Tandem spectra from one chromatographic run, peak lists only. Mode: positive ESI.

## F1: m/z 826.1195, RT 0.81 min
- large (over 20%): 188.069, 622.028
- medium (5 to 20%): 189.073, 205.097, 623.034, 644.009
- small (up to 5%): 146.056, 159.091, 203.054, 206.098, 540.008, 541.013, 621.877, 624.030

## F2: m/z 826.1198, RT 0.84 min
- large (over 20%): 188.070, 622.029
- medium (5 to 20%): 189.072, 205.097, 623.032
- small (up to 5%): 144.081, 146.060, 203.054, 206.106, 540.004, 621.885, 624.041, 644.015

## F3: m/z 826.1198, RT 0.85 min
- large (over 20%): 188.069, 622.028
- medium (5 to 20%): 146.060, 205.096, 623.031
- small (up to 5%): 144.082, 189.074, 203.051, 206.100, 227.076, 540.006, 558.012, 624.024, 644.011

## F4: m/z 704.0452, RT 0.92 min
- large (over 20%): 644.010
- medium (5 to 20%): 602.020, 643.887, 643.951, 645.014

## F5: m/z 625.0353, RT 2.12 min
- large (over 20%): 622.028, 623.031
- medium (5 to 20%): 477.986, 540.006, 558.016
- small (up to 5%): 331.951, 351.960, 393.970, 413.977, 415.969, 455.986, 475.995, 541.007, 559.021

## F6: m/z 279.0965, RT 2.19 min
- large (over 20%): 162.058, 215.081, 243.077
- medium (5 to 20%): 84.960, 149.004, 162.035, 187.088, 210.972, 216.086, 244.071

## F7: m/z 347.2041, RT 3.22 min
- large (over 20%): 347.203
- medium (5 to 20%): 201.094, 224.102, 229.086, 254.114
- small (up to 5%): 126.015, 155.087, 164.070, 225.082, 226.090, 230.084, 239.093

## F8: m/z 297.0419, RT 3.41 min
- large (over 20%): 171.080
- medium (5 to 20%): 128.062, 143.085, 152.062, 153.070, 172.082, 181.073
- small (up to 5%): 129.066, 143.054, 154.070, 155.058, 186.057, 251.036, 253.033

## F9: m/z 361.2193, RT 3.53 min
- large (over 20%): 207.053, 233.068, 251.081, 277.095, 361.220
- medium (5 to 20%): 163.026, 181.039, 196.086, 225.062, 227.108, 303.114, 321.117, 359.180, 359.684

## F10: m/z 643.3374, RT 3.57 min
- large (over 20%): 643.331
- medium (5 to 20%): 129.105
- small (up to 5%): 130.093, 405.167, 467.182, 602.024

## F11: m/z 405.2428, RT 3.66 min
- large (over 20%): 207.050, 251.078, 403.210, 405.245
- medium (5 to 20%): 133.085, 177.114, 189.039, 196.080, 233.071, 240.107, 277.094, 303.114, 359.182, 403.705

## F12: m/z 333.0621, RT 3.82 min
- large (over 20%): 213.102, 226.073, 240.089, 241.097, 255.111, 283.105
- medium (5 to 20%): 198.080, 210.089, 212.095, 225.067, 227.077, 227.118, 229.100, 242.100

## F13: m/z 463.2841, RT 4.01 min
- large (over 20%): 137.063, 203.070, 288.154, 297.116

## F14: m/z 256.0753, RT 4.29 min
- large (over 20%): 192.079, 193.087, 194.094, 219.092
- medium (5 to 20%): 156.043, 165.045, 165.068, 166.070, 177.067, 178.076, 190.065, 191.075, 195.099, 220.074

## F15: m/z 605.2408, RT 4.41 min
- large (over 20%): 259.084, 337.116, 369.144
- medium (5 to 20%): 148.003, 194.113, 260.090, 338.118, 370.148, 414.299, 463.230
- small (up to 5%): 147.102, 245.193, 339.267, 358.182

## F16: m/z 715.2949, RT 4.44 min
- large (over 20%): 337.113, 369.141
- medium (5 to 20%): 338.120, 370.146
- small (up to 5%): 102.057, 143.122, 173.132, 235.132, 315.135, 337.048, 339.125, 371.148, 378.134, 554.256

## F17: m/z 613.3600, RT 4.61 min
- large (over 20%): 180.102
- medium (5 to 20%): 181.101, 185.015, 223.099, 253.092, 254.077, 271.084, 299.139, 311.145, 313.149, 452.147, 519.154
- small (up to 5%): 181.065, 383.160

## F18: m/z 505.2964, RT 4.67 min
- large (over 20%): 445.279, 505.295
- medium (5 to 20%): 211.082
- small (up to 5%): 165.092, 203.174, 207.122

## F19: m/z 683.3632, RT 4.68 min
- large (over 20%): 194.117, 266.102, 319.201, 622.029
- medium (5 to 20%): 126.090, 168.101, 176.104, 192.101, 204.100, 220.095, 267.106, 303.172, 315.100, 391.182

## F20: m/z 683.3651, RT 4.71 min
- large (over 20%): 194.116, 204.103, 266.099, 267.106, 303.173, 319.200
- medium (5 to 20%): 126.089, 195.117, 220.092, 221.088, 333.140, 391.190, 470.260, 622.032

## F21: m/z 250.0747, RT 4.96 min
- large (over 20%): 170.071, 185.095, 186.099
- medium (5 to 20%): 152.061, 153.068, 154.076, 155.084, 158.072, 169.064, 171.074
- small (up to 5%): 115.053, 128.060, 142.077, 159.076

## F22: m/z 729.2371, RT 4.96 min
- large (over 20%): 323.078, 499.141, 517.151, 518.154
- medium (5 to 20%): 324.082, 341.088, 500.146, 519.157
- small (up to 5%): 269.046, 278.046, 287.055, 305.067, 491.172, 540.169

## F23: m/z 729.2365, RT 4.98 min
- large (over 20%): 323.078, 499.142, 517.153, 518.153
- medium (5 to 20%): 278.047, 305.066, 324.080, 500.143, 519.155
- small (up to 5%): 269.048, 275.053, 292.060, 341.091, 346.092

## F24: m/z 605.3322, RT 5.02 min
- large (over 20%): 299.139, 478.230, 480.249, 481.253
- medium (5 to 20%): 148.002, 300.139, 311.137, 479.243, 482.253, 486.264, 487.267, 488.279, 605.338
- small (up to 5%): 406.212

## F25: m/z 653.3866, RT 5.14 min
- large (over 20%): 236.127
- medium (5 to 20%): 176.103, 191.106, 194.117, 218.118, 237.128, 361.212, 651.384
- small (up to 5%): 126.088, 134.096, 238.134, 300.138, 324.102, 362.218

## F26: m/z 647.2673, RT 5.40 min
- large (over 20%): 299.137, 300.140, 359.163
- medium (5 to 20%): 148.005, 148.076, 190.088, 241.098, 271.109, 299.106, 313.145, 349.136, 360.158, 441.164, 471.309

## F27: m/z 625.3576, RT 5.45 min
- large (over 20%): 622.029, 623.033
- medium (5 to 20%): 477.987, 540.007
- small (up to 5%): 331.951, 351.963, 393.969, 413.977, 415.973, 455.990, 475.988, 478.987, 541.009, 558.018

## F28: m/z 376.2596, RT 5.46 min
- large (over 20%): 209.130, 292.205, 293.189, 302.188, 376.261
- medium (5 to 20%): 125.071, 208.144, 218.130, 262.255, 275.176, 303.189
- small (up to 5%): 210.132, 219.114, 294.192

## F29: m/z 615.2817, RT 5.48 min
- large (over 20%): 299.139, 365.320, 366.321, 383.330
- medium (5 to 20%): 227.179, 253.194, 255.208, 283.240, 285.124, 300.141, 309.256, 384.331
- small (up to 5%): 145.100, 229.195

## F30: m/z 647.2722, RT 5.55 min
- large (over 20%): 299.138, 647.269
- medium (5 to 20%): 190.086, 205.095, 255.113, 300.141, 301.119, 313.151, 327.135, 413.171, 441.167, 442.172, 443.180, 488.273

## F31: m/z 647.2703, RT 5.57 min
- large (over 20%): 299.138, 647.270
- medium (5 to 20%): 190.085, 205.096, 255.113, 285.123, 286.131, 300.142, 301.117, 327.133, 441.164, 443.179
- small (up to 5%): 329.148, 413.168

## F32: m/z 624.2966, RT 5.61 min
- large (over 20%): 622.028
- medium (5 to 20%): 477.989, 540.006, 558.016
- small (up to 5%): 289.945, 331.953, 393.970, 413.976, 415.972, 455.984, 475.992, 478.989, 541.009, 621.907

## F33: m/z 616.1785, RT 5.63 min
- large (over 20%): 313.154, 314.158, 557.166, 616.174
- medium (5 to 20%): 253.132, 254.138, 285.117, 303.136, 315.165, 558.154
- small (up to 5%): 161.129, 286.125, 313.081, 555.173

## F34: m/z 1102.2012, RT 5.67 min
- large (over 20%): 120.077, 129.103, 136.075, 248.122, 416.211, 440.209, 702.344
- medium (5 to 20%): 147.080, 169.096, 211.149, 216.100, 398.199, 417.223, 527.256

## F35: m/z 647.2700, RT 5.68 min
- large (over 20%): 313.153, 314.154, 469.291, 470.293, 647.268
- medium (5 to 20%): 190.086, 255.111, 299.137, 300.143, 315.136, 341.145, 443.179, 451.281, 645.324

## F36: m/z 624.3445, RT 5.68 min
- large (over 20%): 255.209, 622.027
- medium (5 to 20%): 477.987, 540.003
- small (up to 5%): 256.212, 273.219, 331.952, 393.969, 413.975, 449.250, 455.987, 475.993, 541.009, 558.015

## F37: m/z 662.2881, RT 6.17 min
- large (over 20%): 313.155, 314.158
- medium (5 to 20%): 190.085, 205.097, 255.114, 300.149, 315.136, 341.150, 455.186, 456.185, 457.198, 662.294
- small (up to 5%): 329.149, 427.184

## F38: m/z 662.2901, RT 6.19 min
- large (over 20%): 313.154, 314.157
- medium (5 to 20%): 190.086, 255.112, 300.145, 315.133, 341.149, 427.186, 455.180, 457.194, 662.289
- small (up to 5%): 205.095, 283.107, 299.136

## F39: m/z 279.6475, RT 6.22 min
- large (over 20%): 124.999, 184.073, 190.961, 216.979
- medium (5 to 20%): 104.105, 136.930, 149.013, 162.946, 165.008, 172.951, 181.026, 185.076, 198.969, 240.100

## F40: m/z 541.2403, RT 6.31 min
- large (over 20%): 184.072, 483.247
- medium (5 to 20%): 104.106
- small (up to 5%): 86.096, 124.999, 146.981, 185.076, 258.109, 337.206, 337.272, 473.199, 484.251, 502.328, 526.329

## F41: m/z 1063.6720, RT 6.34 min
- large (over 20%): 104.106, 184.073, 520.339, 521.343, 544.339, 545.343, 1063.672
- medium (5 to 20%): 502.329, 542.321
- small (up to 5%): 483.248, 522.347, 526.329, 543.325, 546.346

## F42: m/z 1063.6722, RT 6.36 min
- large (over 20%): 104.106, 184.073, 483.249, 520.339, 521.342, 542.322, 543.325, 544.339, 545.341
- medium (5 to 20%): 484.251, 502.327, 522.350, 526.329, 1063.678

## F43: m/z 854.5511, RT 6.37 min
- large (over 20%): 104.106, 483.247, 484.251, 542.321, 543.323
- medium (5 to 20%): 146.982, 544.328
- small (up to 5%): 86.097, 129.102, 337.275, 485.258

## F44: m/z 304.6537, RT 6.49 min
- large (over 20%): 104.106, 184.072, 190.964, 198.968, 216.977
- medium (5 to 20%): 98.984, 124.998, 154.940, 162.946, 172.953, 185.076, 210.961, 228.978, 240.102

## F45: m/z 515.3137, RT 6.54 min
- large (over 20%): 104.106, 313.271, 459.245
- medium (5 to 20%): 146.980, 184.072, 216.976, 240.096, 460.247, 478.325
- small (up to 5%): 86.096, 334.958, 449.195, 478.258, 479.330

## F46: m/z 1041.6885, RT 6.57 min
- large (over 20%): 104.107, 184.072, 496.339, 497.342, 546.355, 547.359
- medium (5 to 20%): 478.327, 1041.687
- small (up to 5%): 185.075, 258.109, 498.345, 518.321, 528.344, 548.361

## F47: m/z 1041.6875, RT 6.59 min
- large (over 20%): 104.106, 184.072, 496.339, 497.343, 518.322, 546.354, 547.360
- medium (5 to 20%): 459.246, 478.329, 519.325, 522.353, 544.336, 548.360, 1041.693

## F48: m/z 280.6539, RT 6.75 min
- large (over 20%): 104.106, 124.999, 184.072, 190.963, 216.977
- medium (5 to 20%): 112.990, 131.003, 149.020, 162.945, 163.010, 172.951, 192.955, 198.970, 228.980

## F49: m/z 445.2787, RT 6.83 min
- large (over 20%): 149.059, 151.074, 167.069, 169.050, 195.064, 223.059
- medium (5 to 20%): 123.080, 141.053, 169.085, 196.068, 197.081, 213.074, 221.046, 241.071

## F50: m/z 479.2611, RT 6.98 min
- large (over 20%): 479.261
- medium (5 to 20%): 184.075, 240.101, 310.305, 341.298, 423.204
- small (up to 5%): 190.952, 209.093, 303.191, 339.288

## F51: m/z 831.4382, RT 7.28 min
- large (over 20%): 184.073
- medium (5 to 20%): 185.078, 831.446
- small (up to 5%): 102.058, 104.105, 134.085, 145.069, 147.095, 293.195, 487.295, 524.407, 546.371, 647.509, 771.523

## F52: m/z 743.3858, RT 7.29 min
- large (over 20%): 184.071, 743.386
- medium (5 to 20%): 147.043
- small (up to 5%): 109.105, 129.094, 133.083, 148.046, 193.070, 197.070, 308.295, 601.538, 602.525, 603.538, 605.484

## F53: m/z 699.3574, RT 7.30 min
- large (over 20%): 184.074, 699.360
- small (up to 5%): 77.003, 87.044, 89.062, 143.103, 145.063, 147.096, 149.046, 191.126, 192.072, 192.143, 203.098, 420.991

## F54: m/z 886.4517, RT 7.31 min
- large (over 20%): 299.061, 300.061
- medium (5 to 20%): 104.106, 133.087, 177.111, 184.073, 281.048, 301.061, 302.056, 323.100, 341.304, 627.532, 886.450
- small (up to 5%): 282.054

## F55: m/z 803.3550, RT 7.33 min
- large (over 20%): 184.073, 803.353
- medium (5 to 20%): 185.075, 301.058
- small (up to 5%): 124.995, 133.084, 134.088, 146.980, 177.107, 299.053, 300.056, 302.059, 327.076, 747.495

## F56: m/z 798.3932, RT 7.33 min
- large (over 20%): 184.072, 299.060
- medium (5 to 20%): 133.084, 281.051, 300.062, 301.059
- small (up to 5%): 147.047, 177.114, 185.078, 251.059, 282.050, 302.060, 326.074, 369.101

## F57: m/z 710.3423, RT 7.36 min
- large (over 20%): 147.046, 184.072, 299.060, 300.059
- medium (5 to 20%): 89.061, 133.079, 134.091, 147.102, 177.111, 195.051, 205.140, 281.050, 301.059, 323.097

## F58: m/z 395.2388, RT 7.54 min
- large (over 20%): 395.237
- medium (5 to 20%): 184.071, 303.180, 393.224
- small (up to 5%): 121.100, 199.143, 210.932, 264.270, 285.174, 304.183, 305.187, 337.209, 339.185, 352.356

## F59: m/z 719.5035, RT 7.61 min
- large (over 20%): 184.072
- medium (5 to 20%): 89.059, 133.084, 147.103, 177.112, 185.072, 577.524
- small (up to 5%): 184.045, 191.116, 205.146, 235.153, 241.244, 575.512, 578.503

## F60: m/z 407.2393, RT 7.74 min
- large (over 20%): 184.074, 407.239
- medium (5 to 20%): 264.266, 351.183
- small (up to 5%): 86.094, 125.000, 163.010, 181.022, 185.077, 190.006, 201.002, 262.248, 331.206, 352.173

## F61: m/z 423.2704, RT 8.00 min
- large (over 20%): 184.073, 423.270
- medium (5 to 20%): 124.999, 238.072, 343.193, 367.203
- small (up to 5%): 93.075, 159.012, 174.991, 339.204

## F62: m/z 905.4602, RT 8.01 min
- large (over 20%): 184.071, 905.456
- medium (5 to 20%): 147.046, 191.071
- small (up to 5%): 84.092, 133.087, 148.047, 192.066, 225.043, 226.042, 227.041, 283.019, 285.012, 902.526

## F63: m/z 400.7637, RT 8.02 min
- large (over 20%): 169.084, 184.073, 197.081
- medium (5 to 20%): 95.085, 123.080, 124.998, 151.077, 185.076, 258.002, 264.272, 319.190, 337.206, 338.209
- small (up to 5%): 290.104

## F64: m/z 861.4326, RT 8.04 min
- large (over 20%): 184.074, 861.432
- medium (5 to 20%): 147.046, 603.531
- small (up to 5%): 123.116, 145.066, 148.050, 177.119, 267.998, 283.990, 502.332, 575.529, 601.526, 666.471

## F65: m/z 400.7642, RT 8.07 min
- large (over 20%): 184.072
- medium (5 to 20%): 125.001, 185.074, 264.271, 337.203
- small (up to 5%): 86.098, 167.032, 210.039, 222.038, 231.929, 258.000, 272.991, 273.997, 276.007

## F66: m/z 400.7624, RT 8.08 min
- large (over 20%): 184.072
- medium (5 to 20%): 125.000, 185.075, 264.266, 337.204
- small (up to 5%): 104.107, 142.998, 163.019, 184.026, 197.052, 256.001, 258.005, 273.002, 275.990

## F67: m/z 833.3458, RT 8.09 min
- large (over 20%): 184.073, 833.345
- medium (5 to 20%): 146.981, 649.523, 650.515
- small (up to 5%): 185.076, 355.070, 356.068, 357.064, 575.497, 651.528, 773.504, 774.507, 830.568

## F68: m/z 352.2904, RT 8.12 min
- large (over 20%): 184.072, 264.268
- medium (5 to 20%): 124.999, 185.078, 265.272
- small (up to 5%): 86.096, 96.080, 98.982, 109.102, 222.224, 236.238, 256.262, 264.210, 266.276

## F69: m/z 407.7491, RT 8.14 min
- large (over 20%): 125.001, 163.013, 184.073, 264.268
- medium (5 to 20%): 174.992, 176.987, 185.011, 185.076, 189.007, 191.003, 258.003, 262.244, 265.271, 334.161

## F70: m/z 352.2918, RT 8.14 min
- large (over 20%): 184.073, 264.268
- medium (5 to 20%): 86.096, 124.999, 185.076, 265.270
- small (up to 5%): 96.083, 98.985, 104.106, 109.102, 186.073, 236.245, 256.263, 266.276

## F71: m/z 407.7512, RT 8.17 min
- large (over 20%): 125.001, 163.014, 184.072, 264.267
- medium (5 to 20%): 102.091, 131.004, 170.994, 181.024, 185.009, 185.077, 189.002, 225.035, 262.258, 283.262

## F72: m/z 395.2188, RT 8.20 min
- large (over 20%): 131.001, 142.998, 148.961, 170.997, 173.011, 174.989, 176.985, 177.005, 185.010, 189.004, 191.001
- medium (5 to 20%): 116.972, 157.013, 199.023

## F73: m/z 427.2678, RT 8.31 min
- large (over 20%): 121.063, 123.081, 149.062, 151.074, 167.070, 169.048, 195.064, 213.079, 223.061
- medium (5 to 20%): 107.049, 139.079, 177.054, 197.075, 241.073

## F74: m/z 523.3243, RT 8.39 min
- large (over 20%): 184.073, 521.310, 523.322
- medium (5 to 20%): 104.108
- small (up to 5%): 107.082, 147.127, 189.040, 279.156, 320.153, 411.707, 465.250, 467.260, 520.411, 521.414

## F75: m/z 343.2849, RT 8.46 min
- large (over 20%): 124.998, 184.073, 264.265
- medium (5 to 20%): 98.986, 104.110, 105.069, 107.088, 185.068, 262.256, 263.264, 265.272, 284.293

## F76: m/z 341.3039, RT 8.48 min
- large (over 20%): 124.997, 184.072, 262.253, 264.270
- medium (5 to 20%): 94.069, 143.011, 185.077, 263.252

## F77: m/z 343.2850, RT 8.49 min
- large (over 20%): 124.999, 184.073, 264.267
- medium (5 to 20%): 256.263, 262.253
- small (up to 5%): 166.053, 236.241

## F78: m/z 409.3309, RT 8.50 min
- large (over 20%): 184.073, 264.267
- medium (5 to 20%): 125.000, 163.009, 167.070, 174.987, 177.094, 181.025, 189.006, 191.107, 213.022, 215.021, 265.276, 272.990

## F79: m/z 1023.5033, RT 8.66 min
- large (over 20%): 1023.505
- medium (5 to 20%): 184.070, 191.073
- small (up to 5%): 103.020, 133.084, 134.088, 147.045, 159.104, 165.056, 167.056, 189.097, 235.098, 279.129, 305.988

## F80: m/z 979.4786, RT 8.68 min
- large (over 20%): 979.483
- medium (5 to 20%): 147.048, 184.070, 191.072
- small (up to 5%): 133.087, 134.087, 145.065, 148.048, 189.100, 233.121, 235.100, 301.059, 405.903, 976.517

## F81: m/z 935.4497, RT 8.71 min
- large (over 20%): 935.455
- medium (5 to 20%): 133.084, 145.068, 147.047, 149.045, 177.111, 184.074, 191.075, 305.977
- small (up to 5%): 134.085, 189.094, 190.096, 235.098, 478.325

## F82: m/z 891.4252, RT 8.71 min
- large (over 20%): 891.426
- medium (5 to 20%): 147.047
- small (up to 5%): 133.084, 145.065, 146.076, 148.049, 149.048, 184.072, 189.092, 191.073, 235.103, 284.007, 627.542, 628.545

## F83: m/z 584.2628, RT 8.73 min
- large (over 20%): 286.130, 299.138
- medium (5 to 20%): 300.142
- small (up to 5%): 211.086, 213.099, 227.115, 269.103, 271.108, 271.142, 285.119, 287.133, 301.145, 511.230, 584.261

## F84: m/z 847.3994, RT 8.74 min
- large (over 20%): 184.073, 847.396
- medium (5 to 20%): 147.047
- small (up to 5%): 93.065, 133.086, 145.065, 147.098, 185.072, 189.096, 191.073, 193.073, 195.055, 499.288, 603.520

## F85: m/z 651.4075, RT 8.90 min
- large (over 20%): 184.074, 651.408
- medium (5 to 20%): 595.349, 649.390
- small (up to 5%): 124.992, 147.051, 185.075, 299.074, 341.161, 353.159, 372.171, 596.366, 649.856

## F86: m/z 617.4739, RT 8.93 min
- large (over 20%): 337.232, 339.250, 617.477
- medium (5 to 20%): 138.054, 251.258, 338.236, 340.254, 375.965, 393.986, 455.995, 477.991, 540.009, 558.028, 615.456

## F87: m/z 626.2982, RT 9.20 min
- large (over 20%): 623.034, 624.035
- medium (5 to 20%): 177.112, 540.004, 541.003, 622.025, 626.292
- small (up to 5%): 89.059, 283.175, 322.289, 476.993, 477.989, 478.995, 542.015

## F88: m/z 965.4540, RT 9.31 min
- large (over 20%): 147.046, 965.441
- medium (5 to 20%): 133.088, 177.114, 191.069, 235.093
- small (up to 5%): 145.069, 184.063, 189.093, 190.091, 192.073, 196.051, 278.080, 355.060

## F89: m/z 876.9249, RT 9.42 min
- large (over 20%): 184.072
- medium (5 to 20%): 147.046, 185.073
- small (up to 5%): 133.089, 146.980, 177.114, 188.105, 191.074, 195.053, 284.001, 285.014, 287.142, 305.979, 657.364

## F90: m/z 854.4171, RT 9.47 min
- large (over 20%): 184.073
- medium (5 to 20%): 147.045, 185.075, 191.076, 283.019, 305.978
- small (up to 5%): 148.050, 177.114, 189.096, 195.052, 225.037, 299.056, 745.426, 797.508

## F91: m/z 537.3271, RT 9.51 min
- large (over 20%): 253.041, 282.277, 309.104, 365.166, 366.169
- medium (5 to 20%): 147.113, 254.043, 256.265, 281.300, 283.274, 310.104, 327.116, 421.227, 499.278

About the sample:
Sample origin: Homo sapiens
Acquired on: maXis
Run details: material: plasma
Dataset: S aureus infection biomarkers
